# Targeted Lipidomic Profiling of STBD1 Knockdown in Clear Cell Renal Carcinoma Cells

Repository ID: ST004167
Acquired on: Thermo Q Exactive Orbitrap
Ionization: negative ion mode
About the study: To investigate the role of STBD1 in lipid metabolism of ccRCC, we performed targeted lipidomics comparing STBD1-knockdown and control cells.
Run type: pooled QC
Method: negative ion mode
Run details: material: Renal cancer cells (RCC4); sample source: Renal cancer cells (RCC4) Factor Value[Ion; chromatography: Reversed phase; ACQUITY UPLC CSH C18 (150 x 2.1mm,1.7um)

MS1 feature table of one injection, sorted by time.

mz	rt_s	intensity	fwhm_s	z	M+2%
756.479	517	1.2e5	8	1	-
904.607	517	8.4e4	8	1	-
876.499	517	7.6e4	13	1	-
928.507	517	6.3e4	14	-	-
854.521	517	5.7e4	18	-	-
801.551	517	5.7e4	6	-	-
946.579	517	5.3e4	8	-	-
213.113	517	4.1e4	16	-	-
344.136	517	2.6e4	15	-	-
204.940	517	2.4e4	8	-	-
808.511	518	1.4e5	13	1	-
790.502	518	1.2e5	8	1	-
696.498	518	1.1e5	6	1	-
821.555	518	1.1e5	8	1	-
708.498	518	8.4e4	6	-	-
917.539	518	6.4e4	8	-	-
1561.125	518	4.5e4	10	-	-
996.494	518	4.4e4	10	-	-
473.306	518	4.2e4	7	-	-
944.487	518	3.6e4	13	-	-
862.517	518	3.4e4	11	-	-
753.542	518	3.1e4	11	-	-
202.939	518	2.1e4	12	-	-
219.087	518	1.9e4	13	-	-
806.497	520	1.7e5	8	1	-
911.567	520	1.7e5	8	-	-
1023.542	520	1.5e5	7	-	-
860.582	520	4.9e4	8	-	-
770.535	520	4.7e4	6	-	-
227.129	520	3.8e4	15	-	-
339.233	520	3.7e4	15	-	-
215.092	520	2.7e4	13	-	-
201.149	520	2.5e4	11	-	-
220.147	520	2.4e4	11	-	-
207.139	520	2.3e4	12	-	-
770.579	522	1.9e5	6	1	-
1076.638	522	1.6e5	8	1	-
818.544	522	9.0e4	11	-	-
920.632	522	8.8e4	6	-	-
819.550	522	7.9e4	11	-	-
820.548	522	6.9e4	13	-	-
943.554	522	3.0e4	6	-	-
1587.141	522	2.6e4	7	-	-
270.215	522	1.8e4	8	-	-
1032.539	523	8.0e4	12	1	-
886.531	523	6.6e4	6	-	-
843.538	523	6.4e4	8	-	-
769.560	523	4.9e4	11	-	-
817.521	523	3.2e4	8	-	-
828.658	523	3.2e4	8	-	-
285.909	523	2.2e4	12	-	-
784.549	523	1.9e4	7	-	-
850.483	525	1.1e5	10	1	-
361.164	525	5.7e4	15	-	-
229.874	525	4.8e4	15	-	-
661.529	525	4.6e4	7	-	-
225.897	525	3.5e4	13	-	-
801.567	527	1.9e5	26	-	-
968.485	527	1.1e5	7	-	-
858.523	527	9.8e4	8	-	-
899.567	527	9.7e4	7	-	-
822.481	527	7.1e4	7	-	-
239.949	527	4.9e4	15	-	-
219.845	527	4.8e4	13	-	-
243.123	527	2.5e4	7	-	-
862.597	530	1.9e5	11	1	82
1001.567	530	1.8e5	19	1	-
911.582	530	8.6e4	11	-	-
995.550	530	8.1e4	13	-	-
576.154	531	1.9e5	8	-	-
574.925	531	1.8e5	6	-	-
1179.991	531	1.4e5	8	-	-
882.488	531	1.1e5	16	1	-
283.192	531	5.2e4	123	-	-
823.717	533	1.6e5	9	-	-
814.595	533	1.6e5	10	-	-
605.550	533	1.2e5	5	-	-
795.592	533	1.0e5	10	-	-
927.563	533	1.0e5	10	-	-
229.144	533	8.9e4	11	-	-
849.574	533	8.1e4	11	-	-
243.160	533	6.1e4	13	-	-
760.550	535	1.8e5	16	-	-
1543.163	535	1.7e5	8	-	-
855.561	535	1.5e5	16	-	-
591.523	535	1.3e5	6	-	-
617.549	535	1.2e5	8	-	-
1462.881	535	1.2e5	6	-	-
627.553	535	6.9e4	9	-	-
600.522	535	6.7e4	6	-	-
925.549	535	6.6e4	14	-	-
295.228	535	4.6e4	23	-	-
664.427	536	1.7e5	8	-	-
696.497	536	8.9e4	14	-	-
858.549	538	1.6e5	13	-	-
824.582	538	7.1e4	5	-	-
840.577	539	7.9e4	6	-	-
876.501	539	7.5e4	10	-	-
908.504	539	6.8e4	6	-	-
1069.552	539	6.5e4	10	-	-
870.546	539	5.4e4	13	-	-
761.555	539	5.3e4	11	-	-
1096.699	541	1.9e5	6	-	-
552.500	541	1.4e5	5	-	-
922.580	541	1.2e5	14	1	-
890.576	541	1.0e5	5	-	-
800.546	541	8.3e4	13	-	-
1260.802	541	7.6e4	8	-	-
964.550	541	4.0e4	13	-	-
756.555	541	3.4e4	10	-	-
379.268	541	1.9e4	8	-	-
884.564	543	2.0e5	11	1	-
952.551	543	6.6e4	11	1	-
256.955	543	6.0e4	29	-	-
361.164	543	5.8e4	11	-	-
248.962	543	4.8e4	15	-	-
283.170	543	3.4e4	24	-	-
572.482	543	3.4e4	8	-	-
242.943	543	3.4e4	19	-	-
802.501	543	3.2e4	8	-	-
267.197	543	2.2e4	10	-	-
808.547	543	2.2e4	7	-	-
285.909	543	2.0e4	7	-	-
646.482	544	1.0e5	10	1	-
968.485	544	8.8e4	8	1	-
582.510	544	8.6e4	10	1	-
822.483	544	8.0e4	8	1	-
707.523	544	6.5e4	8	-	-
491.359	544	6.3e4	19	1	-
285.207	544	5.0e4	31	-	-
1517.128	544	4.1e4	7	-	-
338.198	544	4.1e4	27	-	-
1020.539	544	4.0e4	7	-	-
377.273	544	2.5e4	21	-	-
753.537	544	2.3e4	11	-	-
310.931	544	2.1e4	8	-	-
884.505	546	1.1e5	7	-	-
905.537	546	1.0e5	7	-	-
826.565	546	9.6e4	8	-	-
248.960	546	8.5e4	15	-	-
594.511	546	8.5e4	8	-	-
378.918	546	3.6e4	10	-	-
844.530	546	3.5e4	10	-	-
238.891	546	3.3e4	27	-	-
814.553	546	3.2e4	11	-	-
892.602	546	2.4e4	8	-	-
229.920	546	2.2e4	8	-	-
253.181	546	2.2e4	16	-	-
215.868	546	2.0e4	7	-	-
786.566	548	1.6e5	13	-	-
830.551	548	1.2e5	18	1	-
880.569	548	1.1e5	11	1	-
938.533	548	3.0e4	7	-	-
966.530	548	2.5e4	7	-	-
845.528	549	1.5e5	7	-	-
763.598	549	6.9e4	6	-	-
913.515	549	6.9e4	7	-	-
948.553	549	5.2e4	10	-	-
767.508	549	3.4e4	10	-	-
815.594	549	3.1e4	13	-	-
384.936	549	2.8e4	10	-	-
921.524	551	1.1e5	6	-	-
1067.527	551	1.1e5	11	1	-
906.583	551	9.0e4	11	1	-
898.540	551	5.7e4	16	-	-
387.239	551	3.5e4	24	-	-
231.931	552	1.4e5	18	-	-
852.472	552	9.4e4	7	-	-
740.486	552	9.0e4	8	1	-
1610.068	552	7.6e4	7	-	-
994.461	552	5.8e4	8	-	-
993.525	552	5.3e4	8	-	-
247.119	552	4.1e4	23	-	-
255.160	552	3.4e4	23	-	-
1061.511	552	3.0e4	8	-	-
228.160	552	3.0e4	15	-	-
916.448	552	3.0e4	8	-	-
315.254	552	2.9e4	27	-	-
780.472	554	1.8e5	10	1	47
1447.036	554	1.5e5	7	-	-
822.439	554	1.0e5	5	-	-
702.544	554	9.1e4	10	1	-
265.148	554	8.6e4	15	-	-
920.459	554	6.7e4	7	-	-
862.559	554	5.6e4	11	-	-
220.146	554	4.5e4	23	-	-
381.280	554	4.4e4	23	-	-
207.066	554	3.2e4	16	-	-
255.197	554	3.1e4	20	-	-
204.940	554	3.1e4	13	-	-
241.144	554	2.9e4	26	-	-
239.129	554	2.7e4	23	-	-
344.136	554	2.7e4	23	-	-
373.223	554	2.6e4	23	-	-
270.216	554	2.0e4	16	-	-
214.144	554	2.0e4	15	-	-
313.202	554	2.0e4	10	-	-
807.491	556	1.4e5	10	-	-
848.457	556	1.2e5	8	1	19
904.607	556	9.2e4	10	1	-
367.264	556	6.6e4	11	-	-
946.579	556	6.5e4	10	1	-
902.513	556	6.4e4	18	-	-
754.532	556	4.8e4	13	-	-
421.227	556	3.3e4	21	-	-
326.221	556	3.1e4	10	-	-
213.149	556	3.1e4	15	-	-
221.842	556	2.4e4	21	-	-
842.592	557	1.9e5	19	1	29
952.491	557	1.6e5	8	1	-
796.511	557	1.4e5	8	1	-
806.486	557	1.2e5	10	-	-
913.582	557	1.1e5	10	-	-
1020.479	557	8.1e4	5	-	-
835.530	557	7.3e4	11	-	-
1002.634	557	7.0e4	6	-	-
878.487	557	6.3e4	6	-	-
874.473	557	5.1e4	10	-	-
227.128	557	4.5e4	26	-	-
219.845	557	4.2e4	21	-	-
473.307	557	3.0e4	18	-	-
293.167	557	2.1e4	6	-	-
567.526	559	1.3e5	6	-	-
316.948	559	6.2e4	24	-	-
911.573	559	5.7e4	6	-	-
229.874	559	5.2e4	26	-	-
765.574	559	3.5e4	13	-	-
233.103	559	2.7e4	18	-	-
842.533	560	1.2e5	8	1	-
948.594	560	1.0e5	11	1	-
856.565	560	8.0e4	6	-	-
715.578	560	3.3e4	6	-	-
202.939	560	2.3e4	8	-	-
762.530	562	1.9e5	11	1	-
718.540	562	1.2e5	10	-	-
769.534	562	7.7e4	6	-	-
1482.093	562	6.1e4	10	-	-
239.949	562	5.2e4	31	-	-
983.525	562	4.8e4	13	-	-
201.076	562	3.4e4	24	-	-
225.897	562	3.3e4	23	-	-
1008.538	564	1.3e5	11	-	-
674.510	564	1.3e5	18	1	-
878.516	564	9.3e4	7	-	-
793.514	564	5.7e4	16	-	-
1512.124	564	4.8e4	10	-	-
1508.107	564	4.8e4	8	-	-
1538.137	565	1.8e5	7	1	51
856.536	565	1.3e5	13	1	-
862.534	565	1.2e5	23	-	-
1570.102	565	1.1e5	8	1	-
1484.105	565	7.9e4	10	-	-
766.503	565	6.2e4	10	-	-
864.533	565	5.3e4	7	-	-
211.134	565	4.2e4	29	-	-
934.533	567	1.3e5	11	1	-
1510.123	567	9.4e4	5	-	-
918.555	567	8.2e4	21	-	-
201.273	569	1.1e5	8	-	-
255.233	569	6.0e4	34	-	-
779.763	570	1.0e5	8	-	-
411.384	570	8.6e4	13	-	-
313.238	570	7.6e4	11	-	-
261.134	570	6.4e4	52	-	-
868.608	570	6.1e4	21	-	-
858.527	572	1.8e5	8	1	-
1574.139	572	1.1e5	11	1	-
817.558	572	9.0e4	6	-	-
829.541	572	7.0e4	8	-	-
204.360	572	6.4e4	8	-	-
710.513	572	5.7e4	6	-	-
249.970	572	5.0e4	68	-	-
696.488	573	1.5e5	8	-	-
1684.171	573	1.1e5	8	-	-
297.244	573	8.0e4	19	-	-
687.497	573	6.8e4	19	-	-
847.584	573	6.4e4	21	-	-
1658.158	575	1.7e5	11	1	49
815.564	575	1.6e5	27	-	-
793.554	575	1.5e5	16	-	-
922.579	575	8.4e4	8	-	-
474.286	575	7.2e4	8	-	-
341.233	575	6.1e4	52	-	-
1727.149	575	5.8e4	7	-	-
1534.120	577	1.1e5	6	1	95
960.549	577	9.3e4	13	1	-
829.585	577	8.7e4	10	-	-
1509.110	577	8.2e4	6	1	-
857.888	577	7.5e4	10	-	-
803.620	577	6.7e4	10	-	-
713.513	577	3.5e4	8	-	-
241.181	577	3.0e4	21	-	-
700.527	578	1.7e5	11	-	-
888.547	578	1.5e5	19	-	-
884.504	578	1.1e5	7	1	-
882.558	578	6.8e4	10	-	-
956.537	578	6.4e4	10	-	-
1028.536	578	4.5e4	10	-	-
945.571	578	4.0e4	10	-	-
299.259	578	3.8e4	89	-	-
914.551	578	3.4e4	8	-	-
215.092	578	3.4e4	10	-	-
1002.523	578	3.1e4	10	-	-
1034.554	580	1.2e5	13	1	-
936.663	581	8.9e4	5	-	-
823.566	581	7.7e4	13	-	-
801.565	581	7.0e4	18	-	-
800.558	581	6.3e4	8	-	-
816.572	581	6.0e4	13	-	-
239.949	581	5.4e4	10	-	-
1009.544	581	5.4e4	10	-	-
879.590	581	4.9e4	11	-	-
316.948	581	4.6e4	8	-	-
248.962	581	3.2e4	10	-	-
792.518	583	1.6e5	10	1	-
864.635	583	1.0e5	8	1	-
754.539	583	9.0e4	10	1	-
860.504	583	6.9e4	10	-	-
242.943	583	2.3e4	8	-	-
774.484	585	1.4e5	8	1	-
920.486	585	1.1e5	7	-	-
862.597	585	9.1e4	10	1	-
802.597	585	6.2e4	27	-	-
1102.540	585	5.8e4	8	-	-
229.144	585	5.3e4	23	-	-
1476.101	585	5.2e4	13	1	-
1544.087	585	4.1e4	7	-	-
295.228	585	3.4e4	27	-	-
326.221	585	1.6e4	11	-	-
1502.117	586	1.3e5	10	1	42
1434.055	586	1.1e5	6	-	-
1570.104	586	7.1e4	10	1	-
846.481	586	7.1e4	6	-	-
849.586	588	8.4e4	8	-	-
1460.070	590	1.5e5	8	1	-
777.561	590	1.4e5	10	-	-
1484.068	590	1.0e5	8	-	-
824.498	590	9.8e4	8	-	-
1482.054	590	7.5e4	8	-	-
970.502	590	7.2e4	13	-	-
265.148	590	6.6e4	21	-	-
851.516	590	5.6e4	8	-	-
896.498	590	5.3e4	10	-	-
227.129	590	4.9e4	247	-	-
1552.133	590	4.7e4	8	1	98
269.176	590	3.4e4	23	-	-
281.249	590	3.4e4	19	-	-
924.506	590	3.3e4	19	-	-
283.264	590	3.1e4	26	-	-
233.103	590	3.1e4	119	-	-
860.541	591	1.9e5	10	1	-
1508.067	591	1.8e5	8	1	-
1532.068	591	1.7e5	6	1	-
741.539	591	1.3e5	6	-	-
1528.134	591	1.1e5	10	1	59
842.466	591	9.8e4	13	1	-
1536.098	591	9.0e4	6	-	-
719.649	591	7.9e4	6	-	-
928.531	591	5.2e4	8	-	-
270.215	591	4.2e4	16	-	-
271.191	591	4.1e4	58	-	-
1596.119	591	3.4e4	18	1	-
215.165	591	2.6e4	194	-	-
228.160	591	2.5e4	65	-	-
712.529	593	1.4e5	19	1	-
872.498	593	1.3e5	13	1	-
840.514	593	6.3e4	15	-	-
799.612	593	5.6e4	31	-	-
1577.057	593	4.9e4	8	1	-
862.496	593	4.5e4	10	-	-
1001.453	593	3.8e4	11	-	-
373.223	593	3.0e4	29	-	-
229.181	593	2.6e4	49	-	-
1329.802	594	1.6e5	7	-	-
827.517	594	1.1e5	11	1	-
940.484	594	8.5e4	13	1	-
826.501	594	8.0e4	13	-	-
894.490	594	4.5e4	18	-	-
856.528	594	3.6e4	16	1	-
1008.472	594	3.5e4	13	-	-
315.254	594	3.4e4	39	-	-
894.623	594	2.7e4	15	-	-
309.171	594	2.7e4	20	-	-
868.486	596	9.6e4	15	1	45
1014.489	596	9.6e4	11	1	-
727.548	596	9.2e4	8	-	-
936.474	596	5.0e4	15	-	-
962.477	596	2.4e4	8	-	-
581.527	598	1.6e5	6	-	-
940.550	598	1.1e5	10	-	-
683.443	598	1.0e5	7	-	-
628.553	598	8.0e4	7	-	-
1303.787	598	6.9e4	6	-	-
626.537	598	5.3e4	7	-	-
821.567	598	4.2e4	10	-	-
1008.537	598	3.3e4	11	-	-
241.946	598	2.9e4	10	-	-
747.566	598	2.6e4	11	-	-
257.139	598	2.5e4	45	-	-
239.129	598	2.3e4	13	-	-
